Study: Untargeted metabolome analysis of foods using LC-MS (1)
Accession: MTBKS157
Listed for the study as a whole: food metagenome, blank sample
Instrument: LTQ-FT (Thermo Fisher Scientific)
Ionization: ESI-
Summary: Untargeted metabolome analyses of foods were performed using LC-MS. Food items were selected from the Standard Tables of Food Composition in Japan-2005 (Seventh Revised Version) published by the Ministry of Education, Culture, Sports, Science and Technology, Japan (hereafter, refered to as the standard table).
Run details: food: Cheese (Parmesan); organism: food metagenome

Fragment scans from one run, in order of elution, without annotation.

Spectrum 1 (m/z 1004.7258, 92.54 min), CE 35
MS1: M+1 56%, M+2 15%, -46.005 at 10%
MZ           Rel. Int.
-------------------------
554.284      14
620.378      22
644.283      36
661.817      16
969.639      18
983.560      100
986.184      51

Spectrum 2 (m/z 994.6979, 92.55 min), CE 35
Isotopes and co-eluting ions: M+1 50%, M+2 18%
MZ           Rel. Int.
-------------------------
796.436      5
947.306      4
958.588      100

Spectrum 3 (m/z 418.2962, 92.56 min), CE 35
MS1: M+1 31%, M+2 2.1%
MZ           Rel. Int.
-------------------------
147.052      14
164.001      100
183.168      4
252.236      4
270.269      39

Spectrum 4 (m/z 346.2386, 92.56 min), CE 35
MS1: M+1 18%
MZ           Rel. Int.
-------------------------
146.953      22
164.002      100
165.112      13
198.196      9
210.139      9

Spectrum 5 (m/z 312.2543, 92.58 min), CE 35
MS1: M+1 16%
MZ           Rel. Int.
-------------------------
130.006      100
131.051      10
268.193      8
269.262      3

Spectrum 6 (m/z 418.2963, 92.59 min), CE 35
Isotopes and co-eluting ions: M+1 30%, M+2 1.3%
MZ           Rel. Int.
-------------------------
146.995      9
163.997      100
252.191      6
270.321      36
400.241      6

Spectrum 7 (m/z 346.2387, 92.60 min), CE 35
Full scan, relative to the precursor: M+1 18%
MZ           Rel. Int.
-------------------------
146.981      20
163.997      100
165.004      15
198.247      8
210.185      9

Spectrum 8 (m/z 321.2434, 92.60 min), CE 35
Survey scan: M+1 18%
MZ           Rel. Int.
-------------------------
115.009      33
116.010      6
206.215      6
245.252      4
246.269      3
247.201      3
274.346      4
302.263      5
303.342      58
304.319      100

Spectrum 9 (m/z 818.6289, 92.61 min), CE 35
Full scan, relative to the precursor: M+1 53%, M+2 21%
MZ           Rel. Int.
-------------------------
357.270      4
488.930      3
490.515      7
562.458      5
620.655      20
661.494      5
664.318      6
665.312      10
731.416      11
756.760      4
782.669      100

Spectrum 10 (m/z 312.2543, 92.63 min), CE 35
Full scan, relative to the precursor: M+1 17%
MZ           Rel. Int.
-------------------------
129.971      100
131.030      12
268.317      10

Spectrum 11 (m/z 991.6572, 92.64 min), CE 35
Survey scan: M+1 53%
MZ           Rel. Int.
-------------------------
422.458      5
552.856      37
584.762      40
622.349      25
643.591      7
651.529      6
653.250      13
666.682      17
689.013      21
690.585      28
693.631      27
707.149      6
802.704      18
810.576      31
835.492      29
870.802      11
911.209      7
921.402      23
929.595      18
932.384      7
944.856      100
945.490      82
947.305      6

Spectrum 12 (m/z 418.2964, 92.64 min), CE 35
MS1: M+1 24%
MZ           Rel. Int.
-------------------------
146.906      16
164.036      100
250.229      3
270.254      32
